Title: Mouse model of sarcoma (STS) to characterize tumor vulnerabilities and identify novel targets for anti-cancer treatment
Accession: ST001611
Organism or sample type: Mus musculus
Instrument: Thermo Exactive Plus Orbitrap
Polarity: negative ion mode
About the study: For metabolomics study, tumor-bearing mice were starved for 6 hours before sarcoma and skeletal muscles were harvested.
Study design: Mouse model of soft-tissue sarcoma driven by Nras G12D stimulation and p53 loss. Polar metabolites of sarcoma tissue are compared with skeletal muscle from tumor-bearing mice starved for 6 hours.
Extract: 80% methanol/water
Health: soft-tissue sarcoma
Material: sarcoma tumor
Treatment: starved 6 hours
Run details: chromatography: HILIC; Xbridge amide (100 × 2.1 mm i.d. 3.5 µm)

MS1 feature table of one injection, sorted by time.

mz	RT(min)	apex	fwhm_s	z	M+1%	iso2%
587.184	8.68	5.0e4	7	-	-	-
605.195	8.68	4.4e4	9	1	30	-
747.221	8.68	4.3e4	7	-	-	-
905.342	8.68	4.0e4	7	-	-	-
687.201	8.68	3.8e4	7	-	-	-
383.120	8.68	3.4e4	7	-	-	-
785.179	8.68	1.7e4	6	-	-	-
301.163	8.68	1.5e4	6	-	-	-
807.243	8.68	1.4e4	6	-	-	-
567.157	8.68	1.3e4	6	-	-	-
293.176	8.68	1.3e4	20	-	-	-
272.150	8.68	1.1e4	18	-	-	-
283.029	8.68	1.0e4	20	-	-	-
138.020	8.68	8.7e3	23	-	-	-
234.930	8.68	7.9e3	14	-	-	-
725.239	8.70	1.6e5	7	1	29	10
161.011	8.70	2.9e4	25	-	-	-
221.067	8.70	1.7e4	7	-	-	-
210.959	8.70	1.4e4	20	-	-	-
331.072	8.70	9.9e3	18	-	-	-
159.010	8.70	8.2e3	21	-	-	-
273.157	8.73	3.0e4	7	-	-	-
167.983	8.73	2.0e4	24	-	-	-
154.056	8.73	1.6e4	7	-	-	-
130.993	8.73	8.6e3	21	-	-	-
260.953	8.73	8.2e3	7	-	-	-
276.941	8.73	7.8e3	17	-	-	-
166.984	8.75	1.8e5	51	-	-	-
132.982	8.75	1.0e5	24	-	-	-
176.984	8.75	8.7e4	26	-	-	-
202.026	8.75	6.8e4	32	-	-	-
238.912	8.75	5.0e4	13	-	-	-
178.945	8.75	4.3e4	13	-	-	-
236.993	8.75	3.5e4	22	-	-	-
134.973	8.75	3.2e4	21	-	-	-
181.010	8.75	2.7e4	22	-	-	-
299.007	8.75	2.1e4	21	-	-	-
155.002	8.75	2.1e4	26	-	-	-
336.888	8.75	2.0e4	18	-	-	-
129.019	8.75	1.9e4	24	-	-	-
175.025	8.75	1.8e4	13	-	-	-
158.944	8.75	1.7e4	17	-	-	-
156.943	8.75	1.7e4	19	-	-	-
447.212	8.75	1.5e4	10	-	-	-
201.022	8.75	1.3e4	19	-	-	-
448.005	8.75	1.1e4	20	-	-	-
223.020	8.75	1.1e4	21	-	-	-
272.089	8.75	1.0e4	18	-	-	-
194.982	8.75	9.8e3	21	-	-	-
183.103	8.75	9.6e3	22	-	-	-
240.908	8.75	9.5e3	9	-	-	-
203.056	8.75	9.0e3	18	-	-	-
180.067	8.75	8.7e3	21	-	-	-
206.968	8.75	8.5e3	19	-	-	-
240.948	8.75	8.1e3	12	-	-	-
234.976	8.75	7.9e3	18	-	-	-
158.912	8.75	7.4e3	9	-	-	-
216.037	8.75	7.4e3	13	-	-	-
187.061	8.75	7.2e3	21	-	-	-
176.044	8.78	8.1e4	24	-	-	-
155.010	8.78	3.9e4	12	-	-	-
200.955	8.78	3.0e4	20	-	-	-
224.916	8.78	2.4e4	13	-	-	-
116.929	8.78	2.4e4	20	-	-	-
274.021	8.78	2.3e4	21	-	-	-
260.893	8.78	2.1e4	12	-	-	-
256.996	8.78	2.0e4	20	-	-	-
188.939	8.78	1.9e4	14	-	-	-
240.964	8.78	1.7e4	21	-	-	-
180.941	8.78	1.7e4	10	-	-	-
194.906	8.78	1.5e4	9	-	-	-
198.954	8.78	1.5e4	19	-	-	-
182.989	8.78	1.1e4	17	-	-	-
175.061	8.78	1.1e4	21	-	-	-
196.994	8.78	1.1e4	19	-	-	-
204.971	8.78	1.0e4	14	-	-	-
192.920	8.78	1.0e4	17	-	-	-
168.949	8.78	8.8e3	17	-	-	-
185.118	8.78	8.1e3	18	-	-	-
193.100	8.78	7.3e3	20	-	-	-
158.082	8.80	1.4e4	26	-	-	-
228.932	8.80	1.2e4	7	-	-	-
127.015	8.80	1.1e4	24	-	-	-
167.044	8.80	9.6e3	20	-	-	-
198.101	8.80	8.6e3	22	-	-	-
256.922	8.80	7.8e3	7	-	-	-
159.015	8.82	1.4e5	27	1	12	-
203.023	8.82	9.4e4	32	-	-	-
172.958	8.82	5.8e4	24	-	-	-
154.947	8.82	2.9e4	22	-	-	-
232.976	8.82	2.7e4	25	-	-	-
240.890	8.82	1.9e4	6	-	-	-
767.252	8.82	1.5e4	6	-	-	-
187.010	8.82	1.4e4	22	-	-	-
160.977	8.82	1.2e4	20	-	-	-
236.874	8.82	1.0e4	6	-	-	-
213.144	8.82	9.0e3	21	-	-	-
131.091	8.82	8.9e3	21	-	-	-
827.272	8.85	1.4e5	6	1	37	-
154.056	8.85	3.0e4	10	-	-	-
